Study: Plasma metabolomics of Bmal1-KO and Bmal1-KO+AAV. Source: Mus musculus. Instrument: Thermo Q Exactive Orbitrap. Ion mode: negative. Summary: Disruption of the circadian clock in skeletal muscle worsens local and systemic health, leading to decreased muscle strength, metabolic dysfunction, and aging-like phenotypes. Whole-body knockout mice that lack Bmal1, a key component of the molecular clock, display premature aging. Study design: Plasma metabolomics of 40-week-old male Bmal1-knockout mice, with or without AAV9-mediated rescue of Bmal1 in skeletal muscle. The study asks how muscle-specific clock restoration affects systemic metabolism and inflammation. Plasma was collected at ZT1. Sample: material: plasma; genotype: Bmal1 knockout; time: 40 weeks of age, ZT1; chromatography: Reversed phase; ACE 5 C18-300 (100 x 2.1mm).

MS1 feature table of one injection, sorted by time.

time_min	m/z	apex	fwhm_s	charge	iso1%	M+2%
0.06	99.925	4.8e5	1	-	-	-
0.06	132.923	2.7e5	1	-	-	-
0.06	590.097	2.1e5	1	-	-	-
0.06	184.916	1.5e5	1	-	-	-
0.06	113.926	1.3e5	1	-	-	-
0.06	290.853	1.1e5	1	-	-	-
0.06	207.918	5.7e5	1	-	-	-
0.06	203.936	5.0e5	1	-	-	-
0.06	465.304	4.6e5	1	1	29	-
0.06	852.575	4.5e5	1	1	45	27
0.06	178.815	4.3e5	1	-	-	-
0.06	163.929	3.8e5	1	-	-	-
0.06	885.549	3.8e5	1	1	47	18
0.06	129.976	3.7e5	1	-	-	-
0.06	176.817	2.5e5	1	-	-	-
0.06	572.131	2.5e5	1	-	-	-
0.06	224.908	2.4e5	1	-	-	-
0.06	197.890	2.2e5	1	-	-	-
0.06	180.813	2.1e5	1	-	-	-
0.06	173.118	1.7e5	1	-	-	-
0.06	800.544	1.7e5	1	1	52	-
0.06	175.929	1.5e5	1	-	-	-
0.06	159.947	1.4e5	1	-	-	-
0.06	600.126	1.3e5	1	-	-	-
0.06	153.900	1.3e5	1	-	-	-
0.06	269.131	1.3e5	1	-	-	-
0.06	579.389	1.3e5	1	1	34	-
0.06	157.087	1.2e5	3	-	-	-
0.07	136.863	6.2e5	1	-	-	-
0.07	159.887	1.5e5	1	-	-	-
0.07	123.902	1.1e5	1	-	-	-
0.07	180.899	9.2e5	2	1	4	31
0.07	136.910	7.4e5	2	-	-	-
0.07	170.871	4.0e5	1	-	-	-
0.07	213.055	3.6e5	1	-	-	-
0.07	305.082	3.5e5	1	-	-	-
0.07	126.881	3.1e5	1	-	-	-
0.07	137.024	3.1e5	1	-	-	-
0.07	138.907	2.7e5	2	-	-	-
0.07	172.868	2.7e5	1	-	-	-
0.07	326.903	2.3e5	2	-	-	-
0.07	160.842	2.2e5	1	-	-	-
0.07	128.878	2.0e5	1	-	-	-
0.07	162.839	1.8e5	1	-	-	-
0.07	194.924	1.6e5	2	-	-	-
0.07	248.960	1.5e5	1	-	-	-
0.07	394.890	1.4e5	1	-	-	-
0.07	140.986	1.1e5	8	-	-	-
0.07	231.931	8.4e5	1	1	13	2
0.07	187.942	4.3e5	1	-	-	-
0.07	321.872	4.2e5	1	1	13	10
0.07	98.906	1.8e5	1	-	-	-
0.07	179.936	1.3e5	2	-	-	-
0.08	240.911	9.1e5	2	-	-	-
0.08	188.933	9.1e5	1	-	-	-
0.08	262.858	7.7e5	1	-	-	-
0.08	258.915	7.4e5	2	1	7	11
0.08	408.788	4.3e5	1	1	12	18
0.08	306.868	4.1e5	1	1	24	-
0.08	145.942	3.8e5	2	-	-	-
0.08	189.931	3.7e5	2	-	-	-
0.08	291.083	2.7e5	2	1	12	-
0.08	280.868	2.7e5	1	-	-	-
0.08	334.863	2.7e5	1	-	-	-
0.08	396.788	2.6e5	1	-	-	-
0.08	147.939	2.4e5	1	-	-	-
0.08	335.862	2.4e5	1	-	-	-
0.08	554.718	2.3e5	1	-	-	-
0.08	476.776	2.3e5	1	-	-	-
0.08	340.835	2.2e5	1	-	-	-
0.08	376.851	2.1e5	1	-	-	-
0.08	320.886	1.9e5	1	-	-	-
0.08	264.873	1.9e5	1	-	-	-
0.08	326.829	1.9e5	1	1	15	35
0.08	100.004	1.7e5	32	-	-	-
0.08	298.835	1.6e5	1	-	-	-
0.08	386.840	1.6e5	1	-	-	-
0.08	212.916	1.5e5	1	-	-	-
0.08	307.854	1.4e5	1	-	-	-
0.08	194.905	1.4e5	2	-	-	-
0.08	88.003	1.3e5	1	-	-	-
0.08	72.992	1.2e5	17	-	-	-
0.08	316.870	1.2e5	2	1	26	-
0.08	482.789	1.2e5	1	-	-	-
0.08	472.833	1.2e5	1	-	-	-
0.08	404.845	1.2e5	1	-	-	-
0.08	362.875	1.1e5	3	1	27	-
0.08	180.973	4.5e5	32	-	-	-
0.08	207.931	3.4e5	8	-	-	-
0.08	152.978	2.0e5	2	-	-	-
0.08	188.913	1.5e5	1	-	-	-
0.08	232.903	1.2e5	1	-	-	-
0.09	186.934	2.2e5	1	-	-	-
0.09	173.926	1.6e5	2	-	-	-
0.10	121.029	8.7e5	9	1	8	-
0.10	129.056	1.5e5	33	-	-	-
0.10	115.040	2.1e5	20	1	6	-
0.11	101.024	2.6e5	22	1	5	-
0.12	161.045	5.1e5	31	1	8	1
0.12	207.051	2.6e5	31	1	8	2
0.26	248.960	1.7e5	30	-	-	-
0.26	198.936	1.7e5	32	-	-	-
0.30	75.008	1.5e5	36	-	-	-
0.34	96.960	1.2e5	31	-	-	-
0.34	103.040	1.1e5	35	-	-	-
0.36	200.965	1.6e5	31	-	-	-
0.41	157.012	2.4e5	28	-	-	-
0.52	102.956	1.6e5	30	-	-	-
0.57	87.008	2.8e5	35	-	-	-
0.58	96.969	1.5e5	32	-	-	-
0.59	160.842	2.3e5	1	-	-	-
0.59	162.839	2.0e5	1	-	-	-
0.59	170.871	1.8e5	1	-	-	-
0.59	126.881	1.5e5	1	-	-	-
0.60	150.947	2.1e5	4	1	9	13
0.61	166.924	1.4e5	4	-	-	-
0.61	218.982	1.4e5	4	-	-	-
0.62	86.993	1.3e5	3	1	9	-
0.62	176.952	1.4e5	4	-	-	-
0.62	406.910	1.3e5	3	-	-	-
0.62	172.940	1.3e5	4	-	-	-
0.63	388.937	4.7e5	3	1	32	-
0.63	164.927	3.7e5	4	-	-	-
0.63	264.927	2.2e5	3	1	29	23
0.63	178.949	4.4e5	4	1	2	-
0.63	156.963	3.5e5	4	1	13	-
0.63	548.851	3.2e5	2	1	31	20
0.63	246.960	2.7e5	3	1	20	-
0.63	215.010	2.2e5	1	-	-	-
0.63	292.928	2.0e5	3	1	21	-
0.63	70.998	1.3e5	3	1	9	9
0.63	263.930	1.3e5	3	-	-	-
0.63	218.946	1.2e5	3	-	-	-
0.63	532.874	5.1e5	2	1	37	40
0.63	434.871	5.1e5	3	1	11	6
0.63	387.940	4.5e5	3	-	-	-
0.63	516.896	4.0e5	2	1	48	61
0.63	262.929	3.5e5	3	-	-	-
0.63	322.941	2.8e5	3	-	-	-
0.63	278.907	2.7e5	3	1	15	48
0.63	200.952	2.3e5	3	1	12	-
0.63	306.926	2.1e5	3	-	-	-
0.63	276.953	1.4e5	3	-	-	-
0.63	203.004	1.3e5	4	-	-	-
0.63	504.880	1.1e5	2	1	32	59
0.64	244.963	7.9e5	3	-	-	-
0.64	148.949	4.3e5	4	-	-	-
0.64	245.964	2.5e5	3	-	-	-
0.64	308.906	1.3e5	3	-	-	-
0.64	470.904	7.4e5	2	1	38	30
0.64	486.881	6.1e5	2	1	22	18
0.64	502.859	1.7e5	2	-	-	-
0.64	616.839	1.7e5	2	1	19	-
0.64	600.861	1.5e5	3	1	43	-
0.64	70.998	1.2e5	1	-	-	-
0.64	426.933	1.2e5	2	-	-	-
0.64	340.946	8.2e5	1	1	30	31
0.64	372.901	6.7e5	1	1	7	4
0.64	178.977	5.9e5	1	-	-	-
0.64	554.868	4.4e5	1	1	21	-
0.64	206.972	2.3e5	1	-	-	-
0.64	570.845	1.5e5	1	-	-	-
0.64	540.887	1.3e5	1	-	-	-
0.64	539.892	1.3e5	1	-	-	-
0.65	492.898	9.1e5	1	1	19	17
0.65	440.888	6.7e5	1	-	-	-
0.65	476.921	5.4e5	1	1	37	35
0.65	508.875	4.5e5	1	-	-	-
0.65	622.855	2.5e5	1	1	30	-
0.65	690.842	1.8e5	1	-	-	-
0.65	216.938	1.4e5	1	-	-	-
0.65	638.831	1.2e5	1	-	-	-
0.65	560.885	6.6e5	1	1	24	22
0.65	628.872	5.1e5	1	-	-	-
0.65	576.862	3.7e5	1	1	17	-
0.65	544.908	3.7e5	1	1	34	37
0.65	696.860	3.2e5	1	1	27	-
0.65	644.849	3.0e5	1	-	-	-
0.65	612.895	2.8e5	1	1	33	-
0.65	764.847	2.0e5	1	-	-	-
0.65	712.835	1.9e5	1	-	-	-
0.65	680.882	1.5e5	1	-	-	-
0.65	630.871	1.1e5	1	-	-	-
0.65	352.912	1.1e5	1	-	-	-
0.65	157.011	1.8e5	3	-	-	-
0.65	780.822	1.5e5	1	1	28	-
0.65	326.904	1.4e5	3	-	-	-
0.65	832.833	1.3e5	1	-	-	-
0.65	848.810	1.2e5	1	-	-	-
0.66	566.902	9.2e5	1	1	23	16
0.66	650.866	8.5e5	2	1	17	14
0.66	634.890	6.0e5	2	1	26	20
0.66	718.853	6.0e5	2	1	22	18
0.66	598.853	5.0e5	2	1	15	-
0.66	530.866	4.7e5	2	1	10	15
0.66	786.841	4.0e5	2	1	22	12
0.66	110.970	3.8e5	2	-	-	-
0.66	702.877	3.4e5	2	1	24	23
0.66	854.828	3.0e5	1	-	-	-
0.66	770.865	2.0e5	2	-	-	-
0.66	870.803	1.7e5	2	1	27	28
0.66	922.816	1.7e5	1	-	-	-
0.66	312.943	1.6e5	1	-	-	-
0.66	838.853	1.2e5	1	-	-	-
0.66	666.841	4.1e5	2	-	-	-
0.66	394.891	4.0e5	3	1	11	12
0.66	802.815	2.8e5	2	-	-	-
0.66	938.791	1.3e5	2	-	-	-
0.66	933.810	1.2e5	1	-	-	-
0.66	857.836	1.1e5	1	-	-	-
0.66	156.975	5.3e5	3	-	-	-
0.66	462.879	3.6e5	2	1	12	-
0.66	734.827	3.5e5	2	-	-	-
0.66	797.836	1.8e5	1	-	-	-
0.66	899.816	1.4e5	1	-	-	-
0.67	380.912	2.0e5	3	-	-	-
0.67	928.837	1.7e5	2	-	-	-
0.67	831.831	1.6e5	2	-	-	-
0.67	763.843	1.4e5	1	-	-	-
0.67	873.809	1.3e5	2	-	-	-
0.67	789.848	1.2e5	1	-	-	-
0.67	729.850	1.1e5	2	-	-	-
0.67	792.860	6.8e5	2	1	14	-
0.67	766.852	3.1e5	2	1	20	-
0.67	246.945	3.1e5	3	-	-	-
0.67	732.860	2.1e5	2	-	-	-
0.67	907.804	1.4e5	1	-	-	-
0.67	823.842	1.4e5	1	-	-	-
0.67	805.823	1.3e5	2	1	59	-
0.67	839.817	1.3e5	2	-	-	-
0.67	698.863	1.2e5	3	-	-	-
0.67	865.824	1.2e5	2	-	-	-
0.67	902.826	1.2e5	2	-	-	-
0.67	818.786	1.1e5	2	-	-	-
0.67	881.796	1.1e5	1	-	-	-
0.67	886.778	1.1e5	2	-	-	-
0.67	521.912	5.2e5	2	1	49	-
0.67	944.808	4.2e5	2	1	29	13
0.67	860.848	3.8e5	2	1	18	-
0.67	314.932	3.7e5	2	-	-	-
0.67	774.845	3.4e5	2	1	29	-
0.67	918.803	2.0e5	2	1	43	-
0.67	834.840	2.0e5	2	-	-	-
0.67	750.801	1.5e5	2	-	-	-
0.67	868.834	1.4e5	2	1	41	-
0.67	682.813	1.3e5	2	-	-	-
0.67	915.791	1.2e5	2	-	-	-
0.68	876.821	7.4e5	2	-	-	-
0.68	858.804	2.4e5	1	1	56	-
0.68	800.848	2.2e5	2	-	-	-
0.68	832.793	1.3e5	1	-	-	-
0.68	847.805	1.1e5	2	-	-	-
0.68	262.918	1.1e5	2	-	-	-
0.68	636.820	5.2e5	2	-	-	-
0.68	840.779	4.1e5	2	-	-	-
0.68	960.783	4.1e5	2	1	38	25
0.68	816.820	3.4e5	1	1	44	-
0.68	748.833	2.2e5	1	1	57	-
0.68	926.792	1.7e5	1	-	-	-
0.68	330.906	1.3e5	2	-	-	-
0.68	851.315	1.1e5	1	1	28	-
0.68	892.794	7.0e5	2	1	26	-
0.68	704.807	5.6e5	2	-	-	-
0.68	772.793	4.6e5	2	1	25	23
0.68	322.904	4.2e5	1	-	-	-
0.68	908.767	3.1e5	1	-	-	-
0.68	850.814	3.0e5	1	-	-	-
0.68	884.808	3.0e5	1	1	33	-
0.68	842.836	2.7e5	1	-	-	-
0.68	976.755	2.3e5	1	-	-	-
0.68	790.814	2.2e5	1	1	44	-
0.68	968.770	1.4e5	1	-	-	-
0.68	432.857	1.3e5	1	-	-	-
0.68	986.787	1.1e5	1	1	71	-
0.69	254.916	7.3e5	1	-	-	-
0.69	186.929	7.2e5	1	-	-	-
0.69	164.947	6.6e5	1	-	-	-
0.69	280.908	4.5e5	2	-	-	-
0.69	782.827	3.4e5	2	1	41	10
0.69	866.793	2.8e5	1	-	-	-
0.69	270.890	2.5e5	1	-	-	-
0.69	934.781	1.9e5	1	1	43	-
0.69	924.742	1.3e5	1	-	-	-
0.69	662.830	8.5e5	1	-	-	-
0.69	730.818	6.1e5	1	-	-	-
0.69	646.855	5.6e5	1	-	-	-
0.69	164.957	5.0e5	1	-	-	-
0.69	746.793	4.5e5	1	-	-	-
0.69	798.804	4.3e5	1	-	-	-
0.69	814.782	3.6e5	1	-	-	-
0.69	714.840	3.1e5	1	-	-	-
0.69	856.755	1.5e5	1	-	-	-
0.69	232.944	1.2e5	1	-	-	-
0.69	578.868	9.5e5	1	-	-	-
0.69	444.891	7.6e5	1	-	-	-
0.69	392.877	6.8e5	1	-	-	-
0.69	460.865	6.5e5	1	-	-	-
0.69	568.834	6.2e5	2	-	-	-
0.69	528.852	5.6e5	1	-	-	-
0.69	96.969	5.4e5	1	-	-	-
0.69	652.800	5.2e5	1	-	-	-
0.69	512.878	4.2e5	1	-	-	-
0.69	570.836	3.6e5	1	-	-	-
0.69	338.866	3.3e5	1	-	-	-
0.69	580.866	3.2e5	1	-	-	-
0.69	694.782	2.4e5	1	-	-	-
0.69	638.820	2.3e5	2	-	-	-
0.69	221.999	1.8e5	2	-	-	-
0.70	448.838	9.4e5	1	-	-	-
0.70	324.890	8.7e5	1	-	-	-
0.70	516.826	7.9e5	1	-	-	-
0.70	382.848	7.2e5	1	-	-	-
0.70	256.902	7.1e5	1	-	-	-
0.70	434.862	7.1e5	1	-	-	-
0.70	450.836	6.3e5	1	-	-	-
0.70	518.823	5.7e5	1	-	-	-
0.70	490.823	5.4e5	1	-	-	-
0.70	502.849	5.4e5	1	-	-	-
0.70	508.794	5.4e5	1	-	-	-
0.70	506.797	5.2e5	1	-	-	-
0.70	492.820	5.0e5	1	-	-	-
0.70	576.781	4.7e5	1	-	-	-
0.70	574.784	4.4e5	1	-	-	-
0.70	558.811	4.2e5	1	-	-	-
0.70	642.771	3.2e5	1	-	-	-
0.70	464.812	2.9e5	1	-	-	-
0.70	396.824	2.9e5	1	-	-	-
0.70	466.809	2.8e5	1	-	-	-
0.70	608.735	2.6e5	1	-	-	-
0.70	284.924	2.6e5	1	-	-	-
0.70	352.912	2.3e5	1	-	-	-
0.70	188.915	1.5e5	1	-	-	-
0.70	232.914	1.5e5	1	-	-	-
0.70	154.919	1.4e5	1	-	-	-
0.70	232.896	6.6e5	1	-	-	-
0.70	440.807	6.4e5	1	-	-	-
0.70	422.836	6.2e5	1	-	-	-
0.70	438.810	6.2e5	1	-	-	-
0.70	424.833	5.8e5	1	-	-	-
0.70	300.884	5.7e5	1	-	-	-
0.70	482.791	5.2e5	1	-	-	-
0.70	496.769	4.4e5	1	-	-	-
0.70	556.724	4.3e5	1	-	-	-
0.70	566.753	4.2e5	1	-	-	-
0.70	500.763	4.1e5	1	-	-	-
0.70	624.710	4.1e5	1	-	-	-
0.70	328.837	4.0e5	1	-	-	-
0.70	358.842	3.8e5	1	-	-	-
0.70	480.794	3.6e5	1	-	-	-
0.70	164.927	3.4e5	2	-	-	-
0.70	582.727	3.3e5	1	-	-	-
0.70	186.918	3.3e5	1	-	-	-
0.70	330.835	3.2e5	1	-	-	-
0.70	456.781	3.1e5	1	-	-	-
0.70	540.749	3.1e5	1	-	-	-
0.70	524.768	3.0e5	1	-	-	-
0.70	640.686	2.9e5	1	-	-	-
0.70	454.783	2.8e5	1	-	-	-
0.70	554.726	2.5e5	1	-	-	-
0.70	512.742	2.3e5	1	-	-	-
0.70	538.751	2.2e5	1	-	-	-
0.70	542.746	1.9e5	1	-	-	-
0.70	622.712	1.8e5	1	-	-	-
0.70	372.819	8.5e5	1	-	-	-
0.70	370.822	8.3e5	1	-	-	-
0.70	430.778	6.2e5	1	-	-	-
0.70	216.937	6.0e5	2	-	-	-
0.70	428.781	5.7e5	1	-	-	-
0.70	498.766	5.7e5	1	-	-	-
0.70	348.814	5.6e5	2	-	-	-
0.70	414.804	5.5e5	1	-	-	-
0.70	546.695	4.7e5	1	-	-	-
0.70	472.762	4.7e5	1	-	-	-
0.70	412.807	4.5e5	1	-	-	-
0.70	504.710	4.5e5	1	-	-	-
0.70	486.740	4.5e5	1	-	-	-
0.70	604.652	4.2e5	1	-	-	-
0.70	432.775	3.8e5	1	-	-	-
0.70	614.681	3.6e5	1	-	-	-
0.70	558.721	3.6e5	1	-	-	-
0.70	548.692	3.5e5	1	-	-	-
0.70	388.793	3.4e5	1	-	-	-
0.70	630.656	3.4e5	1	-	-	-
0.70	632.655	3.2e5	1	-	-	-
0.70	616.680	3.2e5	1	-	-	-
0.70	474.759	3.0e5	1	-	-	-
0.70	416.801	3.0e5	1	-	-	-
0.70	470.765	2.9e5	1	-	-	-
0.70	514.739	2.9e5	1	-	-	-
0.70	386.796	2.9e5	1	-	-	-
0.70	530.719	2.9e5	1	-	-	-
0.70	572.698	2.8e5	1	-	-	-
0.70	444.755	2.8e5	1	-	-	-
0.70	646.633	2.7e5	1	-	-	-
0.70	588.677	2.7e5	1	-	-	-
0.70	590.674	2.4e5	1	-	-	-
0.70	608.647	2.3e5	1	-	-	-
0.70	574.695	2.2e5	1	-	-	-
0.70	544.698	2.2e5	1	-	-	-
0.70	532.717	2.1e5	1	-	-	-
